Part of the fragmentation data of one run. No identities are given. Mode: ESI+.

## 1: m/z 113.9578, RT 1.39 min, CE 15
114.095 100

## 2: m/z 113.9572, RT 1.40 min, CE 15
77.179 100
70.993 83
60.562 60
84.343 42
60.541 35
52.827 34
61.950 29

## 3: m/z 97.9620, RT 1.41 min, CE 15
91.915 100
86.826 96

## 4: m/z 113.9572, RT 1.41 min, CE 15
53.764 100

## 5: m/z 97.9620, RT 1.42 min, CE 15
63.135 100
67.600 80
60.729 74
57.084 43
85.680 30
75.683 28
82.222 28

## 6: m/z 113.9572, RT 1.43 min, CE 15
79.495 100

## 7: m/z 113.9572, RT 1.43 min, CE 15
110.534 100
108.256 92
92.056 63

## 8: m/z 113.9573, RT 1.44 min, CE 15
61.093 100
98.125 22
71.948 17

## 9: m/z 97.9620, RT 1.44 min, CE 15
57.498 100

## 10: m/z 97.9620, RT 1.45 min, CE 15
71.223 100

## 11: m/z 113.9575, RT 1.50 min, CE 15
74.385 100
87.588 45
69.177 36

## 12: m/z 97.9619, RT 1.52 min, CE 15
59.272 100

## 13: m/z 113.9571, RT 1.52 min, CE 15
111.602 100
54.026 74
68.317 70
72.931 62
84.177 38
50.812 36
50.396 30
105.291 30
64.969 26

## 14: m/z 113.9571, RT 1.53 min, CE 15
97.538 100

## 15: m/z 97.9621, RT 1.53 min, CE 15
71.347 100

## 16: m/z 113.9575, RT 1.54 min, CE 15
105.138 100
113.957 54
105.102 51
94.130 39

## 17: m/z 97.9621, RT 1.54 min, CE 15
63.083 100
58.172 90

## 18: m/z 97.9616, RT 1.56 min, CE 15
69.622 100
76.208 96
60.786 82
68.492 58
60.692 53
69.375 51
57.107 49
62.097 44
72.289 31

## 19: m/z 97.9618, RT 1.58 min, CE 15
69.540 100

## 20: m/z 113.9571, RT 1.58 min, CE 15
106.722 100
95.111 29
79.444 21

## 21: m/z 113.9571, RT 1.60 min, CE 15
76.770 100
71.419 75
66.518 42
93.245 42

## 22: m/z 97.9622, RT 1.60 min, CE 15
91.882 100
91.861 69
91.827 54

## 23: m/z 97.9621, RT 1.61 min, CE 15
50.280 100

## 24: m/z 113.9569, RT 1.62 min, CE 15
110.103 100
107.729 88

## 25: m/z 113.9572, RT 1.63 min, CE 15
87.750 100
109.277 95
86.251 57
103.412 57
85.126 35
77.325 32
63.238 28

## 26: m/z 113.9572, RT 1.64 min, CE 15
68.026 100

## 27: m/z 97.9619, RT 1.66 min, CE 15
60.454 100
58.354 60
78.893 55
64.745 36
84.675 34
76.169 32
68.841 22

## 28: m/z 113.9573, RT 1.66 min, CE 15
106.656 100

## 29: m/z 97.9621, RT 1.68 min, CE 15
50.461 100
72.134 55

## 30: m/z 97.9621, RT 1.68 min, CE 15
72.073 100

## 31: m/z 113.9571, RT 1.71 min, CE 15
67.253 100

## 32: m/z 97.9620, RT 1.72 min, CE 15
92.607 100
64.910 92
72.698 77
82.150 58

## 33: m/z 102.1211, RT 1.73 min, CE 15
102.122 100
74.091 40
85.580 40

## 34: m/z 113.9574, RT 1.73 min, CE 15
113.065 100

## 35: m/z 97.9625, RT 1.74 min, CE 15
95.245 100
63.776 23

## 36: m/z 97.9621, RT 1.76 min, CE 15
73.679 100
68.325 41
92.513 39
64.189 36
84.844 34
84.423 32

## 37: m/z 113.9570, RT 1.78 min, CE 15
99.103 100
91.661 93
100.385 84
65.844 70
58.250 56

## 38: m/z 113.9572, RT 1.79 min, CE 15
76.238 100
68.986 48
103.253 33
73.653 17
73.448 14
69.673 12

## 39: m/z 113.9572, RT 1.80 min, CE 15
72.929 100

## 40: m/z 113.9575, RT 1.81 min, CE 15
78.031 100
110.855 97
79.114 80
96.953 69

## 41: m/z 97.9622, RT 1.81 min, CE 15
79.661 100
69.378 78

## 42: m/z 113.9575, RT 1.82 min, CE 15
72.931 100

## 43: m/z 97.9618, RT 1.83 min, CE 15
67.350 100
88.679 92
61.783 63
71.975 40

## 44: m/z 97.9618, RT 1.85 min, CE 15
88.329 100
54.490 72
68.413 61
53.599 55

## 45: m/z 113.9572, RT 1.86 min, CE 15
106.424 100
96.538 48
83.816 34
93.240 29
72.878 23

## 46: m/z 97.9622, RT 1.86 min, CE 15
83.657 100
94.056 83
60.350 33

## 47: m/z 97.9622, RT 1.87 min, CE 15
80.968 100

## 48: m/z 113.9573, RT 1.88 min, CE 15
56.097 100
76.255 83
64.966 70
65.115 63
87.444 56
109.288 54
53.549 49
93.156 48
50.165 37
79.020 35

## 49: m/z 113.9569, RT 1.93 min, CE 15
69.954 100
109.391 95
62.013 89

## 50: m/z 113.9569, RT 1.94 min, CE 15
113.957 100

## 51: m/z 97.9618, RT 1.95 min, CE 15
76.596 100
51.624 75
95.757 50
58.615 46
88.705 46
76.265 28
73.831 26

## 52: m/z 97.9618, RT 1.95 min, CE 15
73.315 100
88.301 76

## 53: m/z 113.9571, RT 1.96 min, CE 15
63.020 100
109.000 38
60.462 34
67.480 31
113.955 29
81.340 28
93.170 28
98.842 20
80.628 19
82.367 19

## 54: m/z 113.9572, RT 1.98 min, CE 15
111.301 100
69.670 85
59.390 65
105.083 65
73.318 58
52.460 48

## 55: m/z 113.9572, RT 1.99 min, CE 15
113.959 100

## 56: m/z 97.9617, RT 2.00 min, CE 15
53.814 100
72.208 42

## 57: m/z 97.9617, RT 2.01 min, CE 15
87.198 100

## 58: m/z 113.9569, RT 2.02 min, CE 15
101.696 100
107.140 67
78.365 48

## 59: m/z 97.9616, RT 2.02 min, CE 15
88.236 100

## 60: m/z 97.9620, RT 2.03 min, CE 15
77.002 100

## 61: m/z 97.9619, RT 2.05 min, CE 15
51.788 100
89.474 89
76.767 74
69.086 54

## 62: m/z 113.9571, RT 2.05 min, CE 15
72.929 100

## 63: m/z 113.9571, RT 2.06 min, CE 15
113.014 100

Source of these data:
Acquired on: Waters SYNAPT G2-S
